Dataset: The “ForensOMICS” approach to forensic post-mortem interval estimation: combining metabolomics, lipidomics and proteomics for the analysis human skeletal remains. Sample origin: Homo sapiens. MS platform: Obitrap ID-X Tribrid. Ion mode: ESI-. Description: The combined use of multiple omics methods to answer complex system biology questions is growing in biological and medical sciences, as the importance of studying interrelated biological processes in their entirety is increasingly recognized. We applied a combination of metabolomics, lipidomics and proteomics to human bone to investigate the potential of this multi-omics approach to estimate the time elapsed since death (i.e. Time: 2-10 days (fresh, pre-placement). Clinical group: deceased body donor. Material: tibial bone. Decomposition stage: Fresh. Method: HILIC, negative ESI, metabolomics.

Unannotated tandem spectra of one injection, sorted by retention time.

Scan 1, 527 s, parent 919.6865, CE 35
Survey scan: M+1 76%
#mz,Int.
253.216,6
255.232,9
281.247,9
367.931,4
543.115,5
741.604,100
855.667,12
873.698,47

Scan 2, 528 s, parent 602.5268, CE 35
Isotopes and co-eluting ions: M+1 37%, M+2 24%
#mz,Int.
94.570,14
97.685,13
106.494,14
107.535,16
120.255,12
123.606,12
129.682,13
148.304,13
173.401,43
173.410,100
207.512,13
264.811,14
331.463,13
405.676,13
563.340,13

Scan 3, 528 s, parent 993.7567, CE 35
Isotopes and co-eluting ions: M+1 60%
#mz,Int.
109.118,11
128.916,12
133.065,12
173.982,16
179.051,13
188.170,13
231.892,15
279.348,16
281.247,100
295.225,34
305.197,15
310.979,15
311.062,14
314.096,15
360.345,17
435.393,15
438.883,17
483.426,15
875.666,17
875.800,19

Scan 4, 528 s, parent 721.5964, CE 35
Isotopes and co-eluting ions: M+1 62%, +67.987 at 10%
#mz,Int.
95.050,16
97.066,55
141.103,10
141.983,11
159.066,14
194.973,11
198.032,12
251.098,10
281.247,13
317.944,11
338.207,11
457.354,34
465.787,11
623.794,12
675.570,18
721.603,100

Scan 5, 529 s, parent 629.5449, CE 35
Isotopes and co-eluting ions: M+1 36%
#mz,Int.
90.897,89
174.871,86
221.194,97
355.428,100

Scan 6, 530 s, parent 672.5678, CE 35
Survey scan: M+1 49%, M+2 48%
#mz,Int.
81.908,83
93.050,79
149.102,89
370.988,90
379.722,92
409.781,100
467.774,91

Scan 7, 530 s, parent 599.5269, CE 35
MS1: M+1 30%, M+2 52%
#mz,Int.
124.099,24
135.061,21
135.867,22
174.939,24
287.240,21
304.776,21
320.035,23
463.271,100
553.322,56

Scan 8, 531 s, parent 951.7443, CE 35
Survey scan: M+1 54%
#mz,Int.
132.160,48
138.995,53
168.108,53
190.186,60
198.989,51
210.038,64
234.892,59
255.231,79
297.243,100
385.808,72
541.225,70
681.231,74
684.423,68
915.666,88

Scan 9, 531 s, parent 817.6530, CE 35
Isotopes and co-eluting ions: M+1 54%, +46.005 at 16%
#mz,Int.
153.128,33
168.042,4
197.117,47
215.128,94
271.154,8
281.247,100
289.164,9
315.726,4
440.867,4
539.592,5
553.409,85
708.598,4
733.157,4
750.694,4
757.620,8
776.030,4
817.652,57

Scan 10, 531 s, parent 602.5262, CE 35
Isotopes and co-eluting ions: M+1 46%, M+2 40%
#mz,Int.
77.902,75
120.868,73
139.038,78
229.879,87
363.961,81
405.496,86
501.536,76
530.021,100
546.181,81
556.131,88

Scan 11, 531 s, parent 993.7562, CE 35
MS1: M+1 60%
#mz,Int.
112.985,13
139.900,13
163.201,12
209.844,14
281.247,100
298.040,16
375.233,16
443.694,15
515.622,18
560.698,16
572.959,18
912.854,19

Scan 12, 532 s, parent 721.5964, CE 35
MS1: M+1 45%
#mz,Int.
95.050,12
97.066,70
108.983,15
134.042,14
147.932,11
153.138,14
159.066,14
281.249,16
312.906,13
419.141,11
457.355,40
476.883,16
487.341,12
488.083,14
517.783,15
721.603,100

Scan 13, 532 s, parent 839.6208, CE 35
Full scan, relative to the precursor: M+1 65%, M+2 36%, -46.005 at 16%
#mz,Int.
104.893,29
109.073,39
122.082,47
145.930,41
151.172,39
180.008,48
249.957,54
255.232,100
281.248,91
333.338,61
519.423,60
793.612,64

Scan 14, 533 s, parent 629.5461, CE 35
#mz,Int.
97.972,82
105.042,76
222.162,84
514.539,80
526.443,85
593.008,100

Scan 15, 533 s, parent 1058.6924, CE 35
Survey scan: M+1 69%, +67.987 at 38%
#mz,Int.
107.027,16
112.985,42
135.006,18
160.928,19
180.870,21
208.798,23
270.301,25
607.089,25
759.402,27
888.182,25
901.461,24
944.701,100

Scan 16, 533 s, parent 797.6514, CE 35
#mz,Int.
100.933,24
111.081,48
137.160,17
158.975,27
164.159,23
191.105,21
208.202,20
283.263,20
289.291,19
619.406,93
706.576,22
751.498,44
751.606,100
797.650,76

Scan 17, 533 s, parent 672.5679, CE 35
#mz,Int.
84.001,96
96.007,97
207.991,87
392.465,90
407.246,91
427.170,91
620.728,100

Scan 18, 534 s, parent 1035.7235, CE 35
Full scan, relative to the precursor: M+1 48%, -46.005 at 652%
#mz,Int.
100.865,44
107.916,49
112.121,52
135.981,69
136.096,55
220.922,77
221.936,79
264.241,67
331.174,100
461.521,84
542.276,80
885.456,99
1007.296,99

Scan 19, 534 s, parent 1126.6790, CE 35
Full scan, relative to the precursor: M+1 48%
#mz,Int.
112.985,51
120.986,61
127.900,59
192.903,75
277.280,76
318.211,98
356.761,98
361.145,85
417.936,98
780.497,85
961.761,84
1034.661,100

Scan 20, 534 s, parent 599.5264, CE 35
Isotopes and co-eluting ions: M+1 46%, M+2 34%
#mz,Int.
122.132,23
124.846,24
136.836,25
269.741,29
277.227,26
349.045,32
463.272,100
520.279,26
553.321,43

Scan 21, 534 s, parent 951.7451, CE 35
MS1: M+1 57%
#mz,Int.
156.927,64
168.185,70
177.888,55
187.135,61
297.242,100
303.346,65
389.059,67
510.699,65

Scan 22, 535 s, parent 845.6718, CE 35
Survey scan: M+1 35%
#mz,Int.
111.864,20
157.076,21
162.974,29
164.988,26
168.042,25
185.961,24
196.954,32
234.934,26
415.692,29
429.948,29
436.697,27
775.902,30
786.653,100
800.657,95

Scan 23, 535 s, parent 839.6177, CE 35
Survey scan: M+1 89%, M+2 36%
#mz,Int.
95.893,47
98.114,45
103.031,43
117.143,50
267.271,84
295.221,88
312.146,74
495.476,82
778.731,77
789.883,87
793.633,87
802.681,100

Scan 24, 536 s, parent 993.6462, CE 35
#mz,Int.
112.985,93
114.847,7
118.078,7
118.834,7
129.147,10
146.072,8
180.972,32
192.092,10
209.868,10
228.165,10
252.145,10
255.281,10
268.232,10
281.247,38
282.251,12
294.226,13
332.759,10
501.292,13
797.650,100

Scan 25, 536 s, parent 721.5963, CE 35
#mz,Int.
116.034,41
125.097,53
130.064,45
172.183,43
192.231,42
309.340,52
392.165,48
629.522,48
721.598,100

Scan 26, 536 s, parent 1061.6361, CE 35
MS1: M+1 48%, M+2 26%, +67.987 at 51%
#mz,Int.
112.985,100
190.214,15
200.039,15
229.924,15
238.785,18
246.023,14
248.959,21
377.000,19
550.443,16
916.291,19

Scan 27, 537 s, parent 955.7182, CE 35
#mz,Int.
104.936,4
104.940,4
140.063,6
182.884,6
260.870,7
279.187,8
537.289,9
555.348,7
588.272,8
592.449,8
777.540,44
819.584,20
909.647,100

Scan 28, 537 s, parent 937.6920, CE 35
#mz,Int.
116.073,16
148.141,18
156.886,18
179.079,19
255.232,38
325.947,24
327.217,32
457.008,22
457.875,26
853.063,27
893.623,100

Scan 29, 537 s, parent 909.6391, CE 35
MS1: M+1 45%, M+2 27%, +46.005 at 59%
#mz,Int.
96.959,100
96.962,14
119.881,15
133.068,21
156.183,27
171.944,21
190.022,23
190.182,19
190.193,21
204.156,22
205.897,19
322.730,24
774.489,29
909.639,58

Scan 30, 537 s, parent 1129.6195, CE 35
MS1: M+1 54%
#mz,Int.
112.985,100
113.047,46
116.110,40
124.023,40
143.158,47
229.242,52
289.693,58
307.704,62
651.173,58
763.818,64

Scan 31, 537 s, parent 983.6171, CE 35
#mz,Int.
97.127,20
101.084,20
102.956,59
121.873,30
141.976,32
144.176,33
184.061,33
185.877,35
193.988,34
238.808,40
255.231,65
306.913,41
504.743,41
598.476,45
644.340,40
674.508,47
797.652,100
926.718,51

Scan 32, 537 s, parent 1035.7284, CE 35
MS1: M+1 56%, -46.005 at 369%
#mz,Int.
102.999,51
112.985,100
126.121,55
135.835,57
138.081,64
224.990,64
261.724,98
261.925,69
296.121,77
345.030,83
364.006,75
375.918,84
683.501,79
841.984,97

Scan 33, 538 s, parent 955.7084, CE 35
#mz,Int.
99.086,5
121.107,4
154.158,6
163.026,6
223.795,9
255.232,8
300.842,8
404.692,8
430.408,8
460.782,7
609.986,9
748.018,8
759.525,9
777.542,50
819.580,25
909.646,100

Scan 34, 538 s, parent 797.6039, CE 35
#mz,Int.
93.874,13
111.081,45
168.042,30
216.911,28
244.978,20
283.263,48
366.944,22
383.989,22
404.165,25
421.740,27
436.505,25
479.185,22
485.348,42
513.379,45
539.823,23
619.406,100
717.101,22
751.500,70
751.606,93

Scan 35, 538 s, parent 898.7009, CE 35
#mz,Int.
96.942,6
102.041,6
103.985,6
106.887,7
112.985,100
144.917,7
421.990,12
440.165,14
455.429,12
606.797,11
745.508,13
771.635,61
796.181,11

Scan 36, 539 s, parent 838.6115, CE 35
#mz,Int.
102.096,20
109.144,20
110.002,17
125.096,24
134.150,24
159.027,24
227.903,31
281.248,32
461.244,33
646.622,36
793.637,100

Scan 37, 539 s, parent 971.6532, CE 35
#mz,Int.
100.933,13
104.015,9
109.987,10
119.102,10
130.983,25
158.977,41
191.998,18
243.851,16
255.232,25
257.979,17
258.057,17
279.231,16
281.247,100
305.174,17
310.188,15
421.050,18
907.704,46
943.086,16

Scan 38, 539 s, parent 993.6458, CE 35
#mz,Int.
112.985,100
123.908,5
168.042,8
180.972,28
193.896,6
209.117,8
210.769,8
230.800,6
235.225,6
263.138,6
281.247,58
447.066,7
553.204,8
638.427,7
675.146,8
797.651,99

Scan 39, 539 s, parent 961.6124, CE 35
#mz,Int.
98.909,6
120.957,7
124.833,7
133.885,8
139.824,9
146.960,51
174.955,100
204.894,10
273.180,12
335.182,13
338.948,15
459.135,11
537.515,13
619.582,14
844.791,12
871.664,13
897.676,13

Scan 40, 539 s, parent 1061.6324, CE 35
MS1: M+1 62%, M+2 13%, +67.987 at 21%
#mz,Int.
112.985,100
148.878,20
155.999,20
180.972,23
208.262,17
248.958,20
428.795,19
496.569,24
586.904,21
632.566,25
759.178,21
797.652,31

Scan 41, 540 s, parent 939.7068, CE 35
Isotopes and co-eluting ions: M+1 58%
#mz,Int.
99.924,17
104.062,17
104.074,18
117.096,21
119.143,24
124.973,21
136.011,23
141.172,24
255.232,41
256.122,32
273.969,29
296.224,40
379.947,34
405.488,33
456.101,32
629.323,50
734.163,33
761.427,58
893.624,100

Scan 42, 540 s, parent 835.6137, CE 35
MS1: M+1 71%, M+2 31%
#mz,Int.
125.096,56
187.097,18
243.122,5
255.232,6
261.133,10
281.247,21
283.263,29
309.279,7
499.362,5
525.378,22
527.394,23
553.408,5
699.558,4
701.561,18
791.638,100

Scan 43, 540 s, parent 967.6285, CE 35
#mz,Int.
102.064,5
112.985,90
155.107,13
180.972,28
209.118,9
253.783,9
255.231,68
264.140,8
281.247,71
452.835,9
535.970,12
573.732,12
771.636,100

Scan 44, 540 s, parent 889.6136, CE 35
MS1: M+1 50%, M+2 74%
#mz,Int.
99.867,13
100.011,12
102.956,48
104.127,12
105.120,15
107.968,13
110.899,13
115.892,15
119.955,15
128.879,15
158.797,19
287.344,23
309.264,21
633.638,22
771.636,100
799.073,23

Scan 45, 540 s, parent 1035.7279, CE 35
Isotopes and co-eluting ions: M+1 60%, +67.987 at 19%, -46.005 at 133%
#mz,Int.
100.045,12
104.902,13
112.985,100
113.988,22
127.018,19
160.107,19
190.913,20
199.775,20
233.910,24
292.228,20
355.780,25
451.245,26
807.803,23

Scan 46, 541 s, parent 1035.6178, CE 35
#mz,Int.
112.985,100
114.838,12
150.962,14
248.958,33
250.036,22
281.247,31
300.954,20
335.031,19
342.709,22
394.834,19
485.868,21
815.607,24

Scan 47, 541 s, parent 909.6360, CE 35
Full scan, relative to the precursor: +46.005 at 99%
#mz,Int.
96.959,100
99.116,32
121.913,33
288.695,39
409.741,44
432.810,50
483.998,46
493.421,47
528.270,58
600.179,46
651.541,50
909.635,90

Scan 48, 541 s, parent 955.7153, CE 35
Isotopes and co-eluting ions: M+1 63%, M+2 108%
#mz,Int.
255.231,11
523.239,10
533.945,10
547.342,9
641.948,10
687.487,13
777.541,59
819.582,39
842.659,11
909.647,100

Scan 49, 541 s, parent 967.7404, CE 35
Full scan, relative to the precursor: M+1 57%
#mz,Int.
112.985,100
137.157,6
155.107,8
166.148,5
171.102,7
180.972,21
183.897,6
191.107,7
208.012,5
209.117,14
209.238,7
255.232,65
281.247,95
288.769,6
291.195,6
309.205,16
327.218,9
502.926,7
771.636,97
967.740,8

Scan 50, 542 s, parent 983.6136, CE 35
#mz,Int.
97.014,19
98.003,15
102.956,19
117.075,18
127.943,19
133.883,24
159.949,23
187.110,25
205.931,26
210.824,30
216.765,32
238.996,30
255.232,68
281.247,100
391.890,31
437.482,31
474.722,33
627.000,33
966.884,32

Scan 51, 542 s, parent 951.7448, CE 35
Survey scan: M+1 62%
#mz,Int.
112.985,76
141.976,55
146.923,57
164.927,82
216.942,81
245.773,67
261.190,71
281.247,74
289.784,73
365.742,80
618.554,96
689.389,84
950.207,100
